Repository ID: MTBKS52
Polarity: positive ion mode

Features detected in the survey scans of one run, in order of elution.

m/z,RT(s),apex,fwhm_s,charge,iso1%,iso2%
158.004,594,2.0e1,3,-,-,-
114.971,595,1.2e1,14,-,-,-
258.893,596,1.2e1,6,-,-,-
183.084,597,2.1e1,4,-,-,-
186.959,597,3.9e1,3,-,-,-
139.989,598,2.7e1,8,-,-,-
112.962,598,1.4e1,6,-,-,-
159.970,598,1.3e1,8,-,-,-
141.965,600,3.7e1,14,-,-,-
154.996,600,1.9e1,10,-,-,-
112.517,600,1.4e1,4,-,-,-
460.272,600,1.7e1,6,-,-,-
241.887,601,1.5e1,6,-,-,-
186.962,602,4.6e1,13,-,-,-
145.936,602,1.2e1,6,-,-,-
113.018,603,1.7e1,7,-,-,-
100.509,605,2.9e1,22,-,-,-
169.982,606,1.5e1,17,-,-,-
112.965,607,1.4e1,6,-,-,-
139.993,608,3.0e1,10,-,-,-
158.005,608,3.0e1,8,-,-,-
112.960,608,1.3e1,6,-,-,-
141.988,610,1.3e1,6,-,-,-
149.956,610,1.0e1,5,-,-,-
128.954,612,4.3e1,25,1,10,-
241.890,612,2.1e1,6,-,-,-
141.991,612,1.3e1,7,-,-,-
117.963,613,1.2e1,8,-,-,-
111.522,613,2.2e1,41,-,-,-
159.969,614,1.3e1,16,-,-,-
135.118,615,1.7e1,7,-,-,-
360.310,615,3.1e1,7,-,-,-
346.302,615,2.8e1,11,-,-,-
154.994,615,1.7e1,6,-,-,-
731.314,616,4.1e1,4,-,-,-
677.378,616,2.3e1,4,-,-,-
112.522,616,1.1e1,4,-,-,-
368.656,616,1.3e1,4,-,-,-
261.228,617,3.3e1,3,-,-,-
368.148,617,3.0e1,10,-,-,-
498.318,617,2.6e1,9,-,-,-
704.347,617,1.6e1,5,-,-,-
366.154,617,3.2e1,6,-,-,-
515.320,617,2.0e1,3,-,-,-
705.344,617,1.9e1,3,-,-,-
111.523,618,2.2e1,11,-,-,-
158.005,618,2.7e1,10,-,-,-
130.012,618,1.4e1,11,-,-,-
241.890,618,1.3e1,5,-,-,-
731.292,619,3.8e1,3,-,-,-
366.646,619,1.3e1,3,-,-,-
366.655,621,1.7e1,6,-,-,-
112.519,621,1.4e1,4,-,-,-
335.266,622,4.8e1,9,-,-,-
169.986,622,1.5e1,4,-,-,-
732.284,622,1.5e1,6,-,-,-
113.967,622,5.2e1,79,-,-,-
145.933,622,1.3e1,2,-,-,-
516.326,622,1.0e1,4,-,-,-
695.406,623,3.9e1,6,1,28,-
571.246,623,1.7e1,5,-,-,-
261.226,623,4.4e1,8,-,-,-
141.963,623,4.3e1,23,-,-,-
705.336,623,1.8e1,7,2,50,-
700.375,624,3.1e1,10,-,-,-
677.387,624,2.8e1,9,-,-,-
704.336,624,1.7e1,6,-,-,-
130.014,624,1.4e1,4,-,-,-
733.296,624,1.4e1,5,-,-,-
143.959,624,1.2e1,3,-,-,-
368.153,624,3.2e1,6,-,-,-
515.331,624,2.5e1,7,-,-,-
336.259,624,1.1e1,5,-,-,-
366.650,625,1.4e1,2,-,-,-
477.285,626,3.4e1,10,-,-,-
184.989,626,2.2e1,7,-,-,-
112.517,627,1.3e1,4,-,-,-
130.970,628,4.3e1,13,-,-,-
111.987,628,2.0e1,3,-,-,-
521.282,628,1.3e1,4,-,-,-
100.013,628,1.2e1,10,-,-,-
154.991,628,1.6e1,3,-,-,-
117.964,629,1.2e1,9,-,-,-
113.016,629,2.0e1,6,-,-,-
354.269,630,2.4e1,4,-,-,-
241.891,630,1.6e1,5,-,-,-
696.417,631,1.2e1,4,-,-,-
521.274,632,1.7e1,8,-,-,-
368.144,632,1.2e1,5,-,-,-
184.988,633,1.9e1,4,-,-,-
452.241,633,1.1e1,5,-,-,-
286.626,633,1.0e1,3,-,-,-
366.148,635,1.4e1,4,-,-,-
241.887,635,1.3e1,4,-,-,-
140.999,636,1.1e1,9,-,-,-
367.147,636,3.0e1,8,-,-,-
165.990,636,1.2e1,4,-,-,-
336.269,637,1.4e1,4,-,-,-
141.963,638,3.5e1,3,1,17,-
731.304,638,3.1e1,5,-,-,-
700.360,638,2.7e1,6,-,-,-
101.070,638,1.2e1,5,-,-,-
696.422,638,1.2e1,3,-,-,-
145.933,638,1.1e1,7,-,-,-
261.227,639,3.5e1,12,-,-,-
113.019,639,1.3e1,8,-,-,-
367.648,640,1.3e1,5,-,-,-
169.982,640,1.2e1,3,-,-,-
354.283,640,4.1e1,11,-,-,-
368.148,640,1.4e1,12,-,-,-
335.265,641,5.6e1,13,-,-,-
128.955,641,3.7e1,24,-,-,-
186.963,642,4.7e1,34,-,-,-
130.971,642,3.8e1,14,-,-,-
241.894,642,1.2e1,6,-,-,-
128.953,643,4.5e1,11,-,-,-
158.008,643,2.8e1,20,-,-,-
112.519,644,1.9e1,9,-,-,-
519.337,645,5.5e1,8,-,-,-
241.889,646,1.8e1,11,-,-,-
130.015,646,1.3e1,4,-,-,-
169.986,646,1.3e1,4,-,-,-
110.020,647,3.8e1,55,-,-,-
156.977,647,1.0e1,4,-,-,-
111.989,647,1.7e1,10,-,-,-
115.969,648,3.1e1,27,-,-,-
113.015,649,1.3e1,4,-,-,-
111.986,651,1.7e1,5,-,-,-
145.956,652,1.0e1,5,-,-,-
141.962,653,4.2e1,10,-,-,-
184.993,655,2.5e1,7,-,-,-
165.990,656,1.1e1,5,-,-,-
130.967,657,3.0e1,2,-,-,-
100.015,658,1.1e1,3,-,-,-
143.961,660,1.9e1,6,-,-,-
159.965,660,1.1e1,5,-,-,-
139.991,660,3.8e1,38,-,-,-
278.223,660,3.7e1,7,-,-,-
158.010,661,1.6e1,4,-,-,-
112.519,661,1.5e1,11,-,-,-
100.510,661,3.3e1,45,-,-,-
158.006,663,1.9e1,4,-,-,-
115.970,664,2.5e1,21,-,-,-
186.963,664,3.7e1,7,-,-,-
111.987,664,2.0e1,10,-,-,-
159.970,665,1.1e1,7,-,-,-
302.982,665,1.0e1,3,-,-,-
101.069,665,1.4e1,5,-,-,-
130.971,666,3.3e1,12,-,-,-
506.265,666,2.0e1,3,-,-,-
430.888,666,1.3e1,3,-,-,-
169.983,666,1.1e1,3,-,-,-
143.964,666,2.4e1,19,-,-,-
184.989,668,2.3e1,15,-,-,-
111.982,668,1.6e1,5,-,-,-
467.136,668,1.6e1,5,-,-,-
112.521,668,1.4e1,7,-,-,-
144.983,668,1.3e1,5,-,-,-
558.179,669,3.3e1,3,-,-,-
561.180,669,2.4e1,6,-,-,-
140.998,669,1.9e1,13,-,-,-
527.246,670,3.9e1,9,1,31,-
469.236,670,3.2e1,11,-,-,-
100.512,671,3.1e1,7,-,-,-
1353.059,671,1.5e1,3,-,-,-
141.966,671,3.5e1,6,-,-,-
128.953,672,3.0e1,11,-,-,-
1009.509,672,1.9e1,4,-,-,-
470.240,672,1.7e1,6,-,-,-
522.359,672,4.9e1,4,-,-,-
139.995,672,3.1e1,10,-,-,-
559.179,672,2.6e1,8,-,-,-
1014.804,672,1.8e1,5,-,-,-
469.133,673,1.6e1,5,-,-,-
1014.551,673,1.5e1,6,-,-,-
1353.428,673,1.9e1,5,-,-,-
117.960,674,1.5e1,7,-,-,-
115.966,674,2.7e1,6,-,-,-
113.018,675,1.9e1,10,-,-,-
337.278,675,3.9e1,6,-,-,-
158.007,675,1.9e1,3,-,-,-
1014.551,675,1.5e1,6,2,107,-
619.262,675,1.3e1,5,-,-,-
542.335,676,1.6e1,4,-,-,-
635.202,676,3.3e1,4,-,-,-
112.519,676,1.6e1,7,-,-,-
159.974,676,1.4e1,6,-,-,-
1014.818,676,1.4e1,3,-,-,-
101.072,677,1.3e1,5,-,-,-
1018.556,677,1.3e1,3,-,-,-
1352.768,677,1.1e1,6,-,-,-
546.376,677,1.0e1,4,-,-,-
452.247,678,2.3e1,9,-,-,-
1015.299,678,1.2e1,6,-,-,-
498.313,679,1.9e1,5,-,-,-
355.278,679,1.2e1,4,-,-,-
186.968,679,3.4e1,5,-,-,-
619.254,679,1.9e1,4,-,-,-
568.229,679,1.4e1,8,-,-,-
620.265,679,1.4e1,4,-,-,-
117.964,679,1.0e1,5,-,-,-
141.965,680,4.4e1,8,-,-,-
619.272,680,2.1e1,6,-,-,-
288.631,680,1.2e1,6,-,-,-
412.219,680,1.8e1,6,-,-,-
580.299,681,4.7e1,7,-,-,-
128.956,681,2.5e1,8,-,-,-
636.211,681,1.5e1,4,-,-,-
632.208,681,2.9e1,11,-,-,-
633.204,682,3.6e1,10,-,-,-
561.281,682,3.5e1,4,-,-,-
560.376,682,1.4e1,5,-,-,-
117.960,682,1.2e1,5,-,-,-
354.275,682,3.6e1,8,-,-,-
596.315,682,2.3e1,7,-,-,-
130.010,682,1.2e1,10,-,-,-
537.308,683,4.6e1,13,-,-,-
112.959,683,1.2e1,5,-,-,-
139.991,683,3.3e1,9,-,-,-
523.297,683,3.0e1,6,-,-,-
498.330,683,1.9e1,4,-,-,-
182.977,683,1.5e1,2,-,-,-
261.227,684,4.0e1,7,-,-,-
497.319,684,4.6e1,6,-,-,-
533.362,684,1.1e1,9,-,-,-
186.964,685,2.8e1,5,-,-,-
488.252,685,2.0e1,5,-,-,-
165.994,685,1.2e1,3,-,-,-
143.967,685,2.2e1,6,-,-,-
337.281,685,2.1e1,3,-,-,-
100.510,686,3.1e1,23,-,-,-
184.991,686,2.2e1,3,-,-,-
182.979,686,2.6e1,9,-,-,-
128.955,686,2.5e1,26,-,-,-
505.256,687,2.0e1,7,-,-,-
141.000,687,1.6e1,7,-,-,-
561.191,687,1.3e1,3,-,-,-
452.246,687,1.3e1,4,-,-,-
241.890,688,2.1e1,11,-,-,-
480.297,688,1.4e1,9,-,-,-
113.017,688,1.8e1,13,-,-,-
140.997,690,1.5e1,4,-,-,-
111.984,690,1.2e1,2,-,-,-
333.247,691,5.5e1,6,-,-,-
489.267,691,2.7e1,9,-,-,-
141.964,691,3.1e1,4,-,-,-
488.261,691,2.6e1,7,-,-,-
561.193,691,2.0e1,4,-,-,-
460.289,691,1.5e1,9,-,-,-
470.245,692,2.0e1,4,-,-,-
529.258,692,1.7e1,4,-,-,-
559.192,692,1.1e1,4,-,-,-
469.235,693,5.4e1,6,-,-,-
507.280,693,3.7e1,6,-,-,-
560.382,693,2.8e1,9,-,-,-
505.265,693,2.0e1,4,-,-,-
558.184,693,1.4e1,9,-,-,-
489.257,694,3.0e1,4,-,-,-
488.253,694,2.7e1,5,-,-,-
568.227,694,2.5e1,4,-,-,-
452.251,694,2.2e1,6,-,-,-
558.168,694,1.3e1,4,-,-,-
515.324,694,1.0e1,5,-,-,-
354.277,695,5.3e1,5,-,-,-
141.003,695,1.4e1,7,-,-,-
469.140,695,1.0e1,5,-,-,-
145.960,695,1.0e1,5,-,-,-
619.265,695,1.4e1,4,-,-,-
130.013,695,1.1e1,6,-,-,-
538.311,696,2.7e1,8,-,-,-
143.963,696,2.6e1,15,-,-,-
262.233,696,1.5e1,3,-,-,-
497.318,697,2.9e1,7,-,-,-
533.356,697,1.5e1,5,-,-,-
186.965,697,3.4e1,8,-,-,-
568.235,698,2.8e1,3,-,-,-
158.006,698,2.1e1,4,-,-,-
241.886,698,1.7e1,6,-,-,-
286.126,698,1.2e1,6,-,-,-
579.291,699,4.9e1,8,-,-,-
139.992,699,4.6e1,13,-,-,-
571.245,699,1.2e1,4,-,-,-
354.275,700,5.3e1,4,-,-,-
633.209,700,1.3e1,3,-,-,-
261.228,700,4.8e1,10,-,-,-
337.275,701,4.6e1,5,-,-,-
597.317,701,3.7e1,5,-,-,-
241.891,702,1.7e1,6,-,-,-
145.960,702,1.3e1,3,-,-,-
184.992,703,2.9e1,21,-,-,-
597.306,704,3.5e1,8,-,-,-
279.234,704,3.3e1,5,-,-,-
112.965,705,1.6e1,5,-,-,-
1102.825,705,1.8e1,6,2,67,-
112.517,706,1.9e1,4,-,-,-
1102.574,706,1.1e1,4,2,100,-
101.076,706,1.1e1,3,-,-,-
144.988,706,1.0e1,6,-,-,-
1103.586,707,1.1e1,4,-,-,-
522.286,707,2.6e1,12,-,-,-
113.968,708,4.0e1,18,-,-,-
158.010,708,1.5e1,7,-,-,-
130.971,708,2.2e1,16,-,-,-
1103.817,708,1.6e1,8,-,-,-
165.992,708,1.4e1,6,-,-,-
1103.564,708,1.1e1,8,2,100,-
113.021,709,1.8e1,7,-,-,-
141.990,709,1.8e1,5,-,-,-
111.984,709,1.5e1,5,-,-,-
139.993,709,4.3e1,9,-,-,-
279.235,709,3.5e1,3,-,-,-
241.896,709,1.9e1,8,-,-,-
184.989,710,3.4e1,6,-,-,-
496.348,711,3.0e1,10,-,-,-
241.891,712,1.6e1,4,-,-,-
117.962,713,1.5e1,4,-,-,-
101.072,713,1.2e1,6,-,-,-
261.221,714,1.0e1,3,-,-,-
115.968,714,3.1e1,45,-,-,-
186.964,714,3.1e1,7,-,-,-
241.896,715,1.8e1,3,-,-,-
156.999,715,1.0e1,5,-,-,-
184.994,716,2.3e1,3,-,-,-
130.015,716,1.2e1,3,-,-,-
117.962,717,1.2e1,3,-,-,-
223.994,717,1.4e1,6,-,-,-
101.075,717,1.2e1,6,-,-,-
528.413,718,2.8e1,3,-,-,-
433.238,718,2.4e1,11,-,-,-
507.275,718,1.3e1,5,-,-,-
110.020,719,3.5e1,106,-,-,-
143.965,719,2.3e1,14,-,-,-
241.887,719,1.5e1,3,-,-,-
130.010,719,1.1e1,3,-,-,-
485.389,720,1.4e1,2,-,-,-
141.964,720,4.9e1,16,-,-,-
159.970,720,1.1e1,9,-,-,-
101.072,720,1.1e1,3,-,-,-
137.971,721,1.6e1,3,-,-,-
440.363,722,5.0e1,9,-,-,-
313.246,722,3.0e1,5,-,-,-
454.382,722,1.9e1,4,-,-,-
165.996,722,1.4e1,4,-,-,-
379.312,723,4.3e1,9,-,-,-
141.990,723,2.2e1,3,-,-,-
468.393,723,1.8e1,4,-,-,-
467.362,723,1.1e1,3,-,-,-
357.270,724,5.6e1,8,-,-,-
484.390,724,4.4e1,7,1,19,-
366.336,724,4.1e1,6,-,-,-
410.353,724,2.5e1,11,-,-,-
529.434,724,1.1e1,5,-,-,-
415.318,724,1.1e1,7,-,-,-
144.986,724,1.0e1,4,-,-,-
528.414,725,3.3e1,4,-,-,-
291.259,725,2.6e1,9,-,-,-
441.369,725,1.3e1,7,-,-,-
130.970,725,2.2e1,7,-,-,-
137.967,725,1.2e1,9,-,-,-
401.295,726,5.7e1,8,-,-,-
424.359,726,3.3e1,7,-,-,-
396.338,726,2.9e1,4,-,-,-
445.317,726,2.7e1,5,-,-,-
313.240,726,2.7e1,6,-,-,-
415.308,726,1.5e1,6,-,-,-
512.419,726,1.2e1,6,-,-,-
182.965,726,2.2e1,8,-,-,-
468.388,726,2.0e1,3,-,-,-
425.372,726,1.0e1,4,-,-,-
322.299,727,1.3e1,5,-,-,-
380.341,727,5.6e1,8,-,-,-
125.971,727,1.3e1,5,-,-,-
140.999,728,2.4e1,45,-,-,-
394.352,728,1.5e1,4,-,-,-
349.300,728,1.4e1,9,-,-,-
184.989,728,3.1e1,7,-,-,-
113.968,729,4.3e1,68,-,-,-
128.959,729,1.8e1,4,-,-,-
141.960,729,3.2e1,3,-,-,-
455.297,730,4.5e1,5,-,-,-
480.313,730,1.3e1,3,-,-,-
297.144,730,1.3e1,3,-,-,-
277.188,731,4.0e1,7,-,-,-
117.963,731,1.5e1,3,-,-,-
498.362,731,3.3e1,9,-,-,-
357.271,731,1.4e1,3,-,-,-
139.991,732,4.7e1,19,-,-,-
143.964,732,3.5e1,22,-,-,-
480.310,732,1.4e1,5,-,-,-
142.996,732,1.0e1,4,-,-,-
100.510,733,4.2e1,51,-,-,-
113.018,733,2.4e1,21,-,-,-
579.299,733,2.0e1,4,-,-,-
158.009,733,1.5e1,3,-,-,-
101.076,735,1.2e1,7,-,-,-
156.993,736,1.3e1,7,-,-,-
141.989,736,2.4e1,8,-,-,-
130.970,737,1.7e1,9,-,-,-
145.960,738,1.8e1,7,-,-,-
140.996,739,2.8e1,9,-,-,-
